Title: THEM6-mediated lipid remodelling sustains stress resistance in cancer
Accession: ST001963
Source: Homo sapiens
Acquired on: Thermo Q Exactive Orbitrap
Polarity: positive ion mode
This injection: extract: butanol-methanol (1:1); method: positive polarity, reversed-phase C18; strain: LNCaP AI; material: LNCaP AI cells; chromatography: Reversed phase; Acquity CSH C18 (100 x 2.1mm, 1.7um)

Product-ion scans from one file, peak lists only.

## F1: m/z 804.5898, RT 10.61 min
m/e	60.9020	120.9662	164.0084	184.0737	294.1290	307.3003	486.7213	493.2715	663.5638	761.5472	804.5825
INTENSITY	7	41	100	43	9	12	10	17	43	98	61

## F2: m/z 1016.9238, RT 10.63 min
m/e	108.0580	131.1308	201.9091	222.0767	236.2378	252.2691	264.2690	264.2953	280.2524	282.2785	583.2947	586.5909	1016.9117
INTENSITY	3	3	3	3	4	6	100	6	3	5	3	10	6

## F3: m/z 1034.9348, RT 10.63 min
m/e	73.9812	252.2692	264.2689	270.7147	282.2790	366.3643	440.7587	540.0694	604.5991	638.6684	683.6973	1016.9078	1019.2709
INTENSITY	4	7	100	4	7	5	5	5	19	5	5	17	5

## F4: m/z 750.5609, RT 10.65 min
m/e	88.1123	91.3743
INTENSITY	100	4

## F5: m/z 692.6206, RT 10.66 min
m/e	61.2205	84.2380	98.2016	107.9066	121.4053	245.4096	262.6696	654.2020
INTENSITY	66	84	100	77	74	75	90	83

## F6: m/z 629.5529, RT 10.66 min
m/e	81.0697	95.0856	109.1014	250.2533	251.2567	262.2531	263.2565	264.2687	265.2725	280.2625	281.2664	611.5952
INTENSITY	2	3	2	8	6	100	70	8	7	15	10	5

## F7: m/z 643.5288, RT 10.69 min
m/e	52.0307	55.0200	133.0871	449.4644	643.5250
INTENSITY	6	6	6	9	100

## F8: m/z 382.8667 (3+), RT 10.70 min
m/e	142.9484	164.9303	244.8978	262.9070	266.8785	284.8892	346.8448	364.8553	382.8662
INTENSITY	9	68	5	16	44	100	4	7	3

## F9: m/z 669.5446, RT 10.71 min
m/e	92.8605	166.0132	250.3065	669.5394
INTENSITY	5	5	6	100

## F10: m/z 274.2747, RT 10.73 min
m/e	80.0912	91.3746	274.2743
INTENSITY	1	5	100

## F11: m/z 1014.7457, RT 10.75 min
m/e	103.1275	106.0047	299.0679	377.6779	620.0258	635.7836	1014.7451
INTENSITY	5	5	7	6	7	7	100

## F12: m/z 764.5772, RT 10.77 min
m/e	55.0861	101.8749	102.1279	121.8644	198.9976	228.1765	242.1008	252.7343	330.2680	519.6847	547.2115
INTENSITY	4	5	100	4	7	6	5	5	6	7	6

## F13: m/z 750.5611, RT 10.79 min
m/e	88.1123	184.0728	316.9776	617.9392
INTENSITY	100	2	2	2

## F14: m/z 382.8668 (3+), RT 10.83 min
m/e	142.9482	164.9302	244.8963	262.9074	266.8785	284.8892	346.8448	364.8549	382.8656
INTENSITY	8	72	8	19	46	100	4	5	3

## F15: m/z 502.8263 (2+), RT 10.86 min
m/e	88.1123	92.1457	109.0303	164.9304	260.0652	262.9082	264.2683	266.8789	284.8892	288.8610	306.8711	368.8275	386.8375	404.8474	825.9609
INTENSITY	22	2	2	24	2	2	3	18	60	3	16	25	100	83	2

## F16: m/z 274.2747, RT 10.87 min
m/e	91.3674	120.9918	194.7764	274.2744
INTENSITY	5	1	1	100

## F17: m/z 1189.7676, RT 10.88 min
m/e	95.9784	256.9588	274.9693	339.2900	347.9980	437.0508	458.1183	577.5178	613.2507	850.2280	851.4692
INTENSITY	6	9	100	56	6	6	7	75	52	6	25

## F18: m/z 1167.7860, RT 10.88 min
m/e	81.0700	95.0856	97.1013	109.1012	265.2525	296.0049	339.2897	340.2910	577.5191	578.5181	865.5558	894.4147	1111.7069
INTENSITY	4	11	2	3	3	2	100	2	84	4	2	2	3

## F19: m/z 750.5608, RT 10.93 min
m/e	88.1123	477.7388	607.0384	659.4688
INTENSITY	100	2	2	2

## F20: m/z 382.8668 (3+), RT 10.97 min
m/e	142.9486	164.9303	244.8966	262.9069	266.8786	284.8892	346.8452	364.8553	382.8649
INTENSITY	8	68	6	21	43	100	6	5	3

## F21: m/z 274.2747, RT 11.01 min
m/e	56.9203	88.0756	274.2743
INTENSITY	1	1	100

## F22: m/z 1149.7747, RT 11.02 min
m/e	95.0858	296.2564	339.2905	577.5198	603.5329	643.3733	748.8603
INTENSITY	6	3	12	100	6	3	3

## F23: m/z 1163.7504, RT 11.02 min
m/e	274.9691	313.2738	447.7251	479.4914	587.2371	705.8658
INTENSITY	11	12	11	12	100	11

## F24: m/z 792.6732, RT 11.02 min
m/e	83.0855	92.0440	189.9219	493.3891	603.5283
INTENSITY	7	6	7	100	32

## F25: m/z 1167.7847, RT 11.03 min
m/e	81.0700	83.0854	95.0857	97.1014	109.1015	239.2367	265.2539	313.2740	339.2895	577.5200	578.5261	603.5396
INTENSITY	4	3	7	3	5	3	7	3	13	100	5	8

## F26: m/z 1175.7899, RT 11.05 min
m/e	95.0855	109.1019	121.1014	158.9142	241.0790	265.2513	331.8268	339.2892	355.9807	443.9254	603.5378
INTENSITY	5	5	4	6	5	6	5	8	5	5	100

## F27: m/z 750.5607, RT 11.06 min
m/e	88.1123	229.1693	277.0421	290.2079	493.6559	541.4365	582.1591	717.7593
INTENSITY	100	2	2	2	2	2	2	2

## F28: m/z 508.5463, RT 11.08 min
m/e	106.9311	188.9112	194.2503	236.2842	240.1205	243.8791	367.3174	508.5457
INTENSITY	2	2	2	2	2	2	3	100

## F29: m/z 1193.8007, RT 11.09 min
m/e	83.0859	95.0857	109.1013	265.2532	339.2896	603.5352	604.5410
INTENSITY	2	5	2	10	16	100	2

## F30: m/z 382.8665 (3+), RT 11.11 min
m/e	142.9485	164.9303	244.8962	262.9070	266.8785	284.8892	346.8449	364.8568
INTENSITY	8	67	5	17	46	100	3	5

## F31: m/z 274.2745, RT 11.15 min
m/e	91.0456	106.0865	274.2743
INTENSITY	1	1	100

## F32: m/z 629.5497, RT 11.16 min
m/e	149.9599	188.9316	528.1550	587.4470	629.5488
INTENSITY	7	8	8	8	100

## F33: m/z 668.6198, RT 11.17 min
m/e	52.5972	61.3518	64.4844	65.4461	74.7529	96.3082	100.3874	102.7174	125.5733	167.4262	224.5990	336.2885	454.1265	619.8202
INTENSITY	96	87	78	82	78	83	80	87	83	92	91	100	98	97

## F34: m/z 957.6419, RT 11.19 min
m/e	112.1203	142.8434	280.9296	654.6107	778.6088	837.6807
INTENSITY	9	8	8	53	100	94

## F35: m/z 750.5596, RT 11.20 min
m/e	88.1123	709.3770
INTENSITY	100	8

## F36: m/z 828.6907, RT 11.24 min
m/e	64.9956	184.0736	204.9003	264.2690	448.8193	482.7263	598.7478	630.6194
INTENSITY	5	100	6	78	6	6	9	35

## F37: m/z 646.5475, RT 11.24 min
m/e	68.0476	72.0118	122.8378	166.0321	219.2124	441.2927	529.3860	646.5464
INTENSITY	3	3	3	3	3	15	3	100

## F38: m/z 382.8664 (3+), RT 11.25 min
m/e	142.9482	164.9303	244.8966	262.9071	266.8787	284.8892	346.8448	364.8559
INTENSITY	8	64	6	16	40	100	5	5

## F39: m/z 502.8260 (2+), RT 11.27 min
m/e	88.1123	164.9304	262.9066	264.2681	266.8781	284.8893	288.8615	306.8723	306.9017	368.8277	382.8667	386.8376	404.8477
INTENSITY	21	25	3	3	19	62	2	14	2	20	3	100	82

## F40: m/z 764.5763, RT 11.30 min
m/e	60.0813	102.1279	110.8513	131.1302	150.0057	334.2350	415.8069	481.3715
INTENSITY	5	100	5	6	4	5	5	6
